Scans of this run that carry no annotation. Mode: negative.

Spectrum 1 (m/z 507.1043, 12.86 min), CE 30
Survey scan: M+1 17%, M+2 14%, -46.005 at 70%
# mz	Relative
462.101	19
461.099	100
347.011	3
329.001	9
312.854	2
309.280	9
301.765	2
282.253	9
281.250	39
278.221	4
182.216	2
127.125	2
116.929	2
103.039	3
96.959	5
59.012	2

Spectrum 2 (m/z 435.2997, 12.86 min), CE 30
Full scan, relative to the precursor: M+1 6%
# mz	Relative
435.299	100
375.232	2
239.238	6
196.038	15
152.995	1
140.011	8
124.006	1
79.956	1
78.958	6

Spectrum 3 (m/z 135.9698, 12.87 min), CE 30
# mz	Relative
135.970	100
123.884	3
109.003	53
108.044	4
99.924	22
93.044	16
93.033	65
92.049	10
92.024	45
80.963	11
79.956	4
65.997	9

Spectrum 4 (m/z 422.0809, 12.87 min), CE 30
# mz	Relative
307.347	1
205.159	4
94.979	1
61.987	100

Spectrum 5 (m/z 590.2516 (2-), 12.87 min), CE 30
# mz	Relative
962.442	6
961.464	22
944.433	7
943.440	22
799.398	3
782.391	12
781.387	26
725.810	4
581.747	30
581.247	45
573.349	3
530.324	21
493.712	4
493.210	13
480.222	12
471.716	6
471.215	13
412.291	3
305.250	100
253.663	3
227.359	3
224.069	7
187.149	6
181.848	3
160.238	3
152.995	13
119.152	3
113.023	37
101.023	7
94.923	4
85.028	20
83.675	3

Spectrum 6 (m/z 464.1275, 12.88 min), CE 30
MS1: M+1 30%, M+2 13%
# mz	Relative
419.054	2
267.272	2
196.037	4
166.017	1
140.011	2
124.006	3
78.958	2
61.987	100

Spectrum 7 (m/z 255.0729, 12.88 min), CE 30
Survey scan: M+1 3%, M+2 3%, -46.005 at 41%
# mz	Relative
219.845	64
209.189	55
209.067	67
182.785	73
181.071	100
146.908	72
144.029	56
97.884	52
94.980	62

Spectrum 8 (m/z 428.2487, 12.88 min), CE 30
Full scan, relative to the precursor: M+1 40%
# mz	Relative
428.249	100
300.344	1
265.063	16
236.286	1
234.080	4
233.073	23
178.017	13
149.985	7
124.006	2
115.919	5
111.945	1
99.924	1
79.956	35
79.041	1

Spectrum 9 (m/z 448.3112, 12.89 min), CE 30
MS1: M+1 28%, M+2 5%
# mz	Relative
448.312	100
402.133	2
288.047	3
287.045	4
271.032	18
270.035	48
269.035	79
251.024	2

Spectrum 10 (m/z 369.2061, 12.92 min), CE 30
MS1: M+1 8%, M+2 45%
# mz	Relative
178.012	96
108.034	100
106.046	88
62.894	86
61.987	91
58.979	84

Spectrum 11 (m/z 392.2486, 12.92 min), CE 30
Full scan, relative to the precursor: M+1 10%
# mz	Relative
392.249	100
375.266	1
347.012	11
229.117	1
191.794	1
176.891	1
105.887	1
62.002	1
51.993	1

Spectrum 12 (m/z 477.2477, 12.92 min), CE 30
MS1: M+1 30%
# mz	Relative
358.243	5
324.256	4
312.237	15
281.249	100
280.265	12
214.049	3
196.038	12
166.017	3
152.995	12
151.984	17
140.010	2
135.030	1
124.006	6
121.065	9
120.011	6
116.927	2
96.959	1
86.023	10
78.957	6
74.006	30
64.951	4
61.987	1

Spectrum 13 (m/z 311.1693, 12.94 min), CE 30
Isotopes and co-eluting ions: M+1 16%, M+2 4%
# mz	Relative
311.170	100
293.214	1
267.233	1
237.991	1
197.027	1
183.011	1
179.019	3
171.102	1
134.046	7

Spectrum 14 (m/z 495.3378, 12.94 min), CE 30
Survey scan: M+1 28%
# mz	Relative
495.338	100
391.207	1
302.149	2
301.146	6
228.110	9
227.107	24
226.194	1
152.995	14
96.959	8
63.057	1
61.986	1
55.039	5
55.036	2

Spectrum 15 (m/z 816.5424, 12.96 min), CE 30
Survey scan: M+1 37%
# mz	Relative
480.310	4
307.229	9
303.234	2
294.216	8
293.213	100
279.234	4
256.238	3
255.233	47
224.069	3
168.043	5
78.957	2

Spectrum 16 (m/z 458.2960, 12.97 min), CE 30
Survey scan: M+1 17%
# mz	Relative
458.296	100
408.374	1
394.238	1
152.994	4
116.927	1
50.923	5
50.920	1

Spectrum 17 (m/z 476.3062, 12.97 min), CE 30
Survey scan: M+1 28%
# mz	Relative
476.306	100
298.695	2
166.017	7
152.995	3
126.853	1
124.006	21
121.064	10
116.927	3
74.005	2
52.924	4
52.922	1

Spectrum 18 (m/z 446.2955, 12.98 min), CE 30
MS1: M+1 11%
# mz	Relative
446.296	29
401.132	3
313.026	1
287.045	5
269.035	100
251.024	1

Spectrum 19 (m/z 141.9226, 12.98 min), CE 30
# mz	Relative
141.923	12
109.933	10
100.924	8
99.924	100

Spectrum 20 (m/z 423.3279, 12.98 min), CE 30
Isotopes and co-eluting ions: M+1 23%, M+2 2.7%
# mz	Relative
423.328	100
323.205	2
206.162	1
205.159	26
94.979	3
89.023	3
61.987	20

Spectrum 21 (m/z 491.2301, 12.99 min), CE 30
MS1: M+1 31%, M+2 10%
# mz	Relative
434.264	10
433.264	100
133.848	3
125.099	4
107.896	4
96.958	6
89.023	7
87.007	5
73.882	4

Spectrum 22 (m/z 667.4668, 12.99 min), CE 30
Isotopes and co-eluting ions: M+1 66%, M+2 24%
# mz	Relative
433.265	5
334.232	11
333.230	100
276.154	2
275.151	15

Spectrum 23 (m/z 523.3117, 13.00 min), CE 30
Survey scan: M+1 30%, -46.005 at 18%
# mz	Relative
523.312	100
477.020	1
437.268	2
392.240	2
391.234	12
196.035	1
152.995	23
99.937	1
96.959	80
78.958	2
61.987	53

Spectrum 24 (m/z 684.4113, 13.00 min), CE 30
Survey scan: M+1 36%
# mz	Relative
624.390	4
467.336	16
466.331	100
395.260	5
377.245	4
279.236	3
269.249	5
228.071	2
175.061	15
171.065	4
157.050	23
152.995	9
145.050	4
139.039	48
131.034	29
113.023	4
97.028	10
96.968	2
95.049	5
81.033	3
78.958	5

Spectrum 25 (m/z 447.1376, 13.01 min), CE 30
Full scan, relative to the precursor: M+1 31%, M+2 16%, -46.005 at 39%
# mz	Relative
401.133	3
383.120	1
313.027	1
287.045	5
270.035	10
269.035	100
251.024	3

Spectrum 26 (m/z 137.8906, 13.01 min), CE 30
# mz	Relative
137.891	100
111.019	2
111.007	2
110.006	3
109.003	50
99.924	8
95.024	3
94.036	4
94.028	9
93.044	11
93.033	41
68.012	2
65.997	9

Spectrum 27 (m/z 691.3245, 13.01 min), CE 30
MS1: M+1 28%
# mz	Relative
627.526	2
546.857	1
463.283	7
388.968	3
309.280	12
277.218	3
255.234	3
245.044	3
227.032	3
171.006	98
152.995	100
88.045	1
78.958	46
59.012	2

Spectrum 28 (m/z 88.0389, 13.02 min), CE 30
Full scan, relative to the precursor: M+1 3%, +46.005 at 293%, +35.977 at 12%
# mz	Relative
88.039	100
71.012	4
59.012	4

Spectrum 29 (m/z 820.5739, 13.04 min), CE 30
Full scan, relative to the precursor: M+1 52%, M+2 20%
# mz	Relative
480.309	3
298.248	8
297.244	100
296.232	2
295.229	3
281.248	5
279.233	2
271.229	2
256.237	5
255.233	49
224.069	3
168.042	4
78.957	2
61.987	2

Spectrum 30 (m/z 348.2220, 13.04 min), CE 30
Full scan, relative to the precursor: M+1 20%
# mz	Relative
348.222	100
214.913	1
188.120	2
127.075	2
79.956	1

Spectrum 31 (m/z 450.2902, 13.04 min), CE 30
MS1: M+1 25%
# mz	Relative
450.291	100
414.192	1
289.046	1
273.031	1
272.033	6
271.033	18
270.035	6
269.034	5
186.120	1
116.071	1
89.022	1
79.956	1
61.987	1
50.033	5

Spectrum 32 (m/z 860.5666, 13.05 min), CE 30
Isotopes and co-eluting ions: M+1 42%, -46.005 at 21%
# mz	Relative
799.660	4
525.441	2
508.342	10
490.333	9
327.234	21
323.222	2
309.281	3
309.208	53
292.202	3
291.198	63
290.286	2
286.207	2
284.268	4
283.266	100
281.249	2
255.235	4
247.207	4
224.069	11
209.118	30
193.123	9
171.102	9
168.042	16
165.127	2
158.108	2
155.106	11
152.994	3
137.095	7
99.050	2
83.049	2
83.012	2
78.957	8
61.987	3

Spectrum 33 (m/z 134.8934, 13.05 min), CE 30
# mz	Relative
134.893	100
107.035	1
99.924	1
92.024	4

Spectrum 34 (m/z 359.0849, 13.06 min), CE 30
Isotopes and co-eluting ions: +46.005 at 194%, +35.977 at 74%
# mz	Relative
344.055	2
343.054	2
341.216	6
331.268	3
323.205	8
303.294	2
287.046	3
270.036	9
269.035	84
251.023	3
244.998	8
238.986	2
227.987	10
226.987	100
210.955	7
208.976	15
130.073	1
129.826	1
94.979	9
74.023	16

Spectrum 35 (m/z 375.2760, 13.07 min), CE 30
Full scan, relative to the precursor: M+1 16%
# mz	Relative
339.203	100
318.631	84
289.077	93
245.038	86
140.612	71
95.388	73
93.145	72
73.852	69
61.345	72
61.334	60
56.803	58

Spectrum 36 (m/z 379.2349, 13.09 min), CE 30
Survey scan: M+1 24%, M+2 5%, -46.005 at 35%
# mz	Relative
334.231	13
333.230	100
276.152	2
275.151	22

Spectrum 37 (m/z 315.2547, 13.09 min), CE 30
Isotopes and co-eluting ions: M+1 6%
# mz	Relative
315.255	100
313.239	4
297.245	4
172.957	1
154.946	2
147.971	1
59.012	1

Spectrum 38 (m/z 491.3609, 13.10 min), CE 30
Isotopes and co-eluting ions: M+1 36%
# mz	Relative
487.696	1
434.266	16
433.264	100
239.903	1
220.852	2
96.959	1
89.023	2
61.987	1

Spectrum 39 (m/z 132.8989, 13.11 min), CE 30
# mz	Relative
132.899	100
116.920	7
115.919	85
115.002	4
107.035	7
99.925	1
97.930	1
90.008	6
72.992	1
71.012	3
59.012	1

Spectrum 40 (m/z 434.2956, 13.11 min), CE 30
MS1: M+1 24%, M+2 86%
# mz	Relative
434.296	100
152.995	3
124.006	1

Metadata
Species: Mus musculus
Instrument: Thermo Q Exactive Orbitrap
Study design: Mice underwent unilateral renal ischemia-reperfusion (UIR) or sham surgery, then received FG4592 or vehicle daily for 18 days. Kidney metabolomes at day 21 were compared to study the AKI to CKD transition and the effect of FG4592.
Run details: strain: C57BL/6; material: kidney; treatment: sham surgery; time: day 21 after surgery; method: negative mode
Study: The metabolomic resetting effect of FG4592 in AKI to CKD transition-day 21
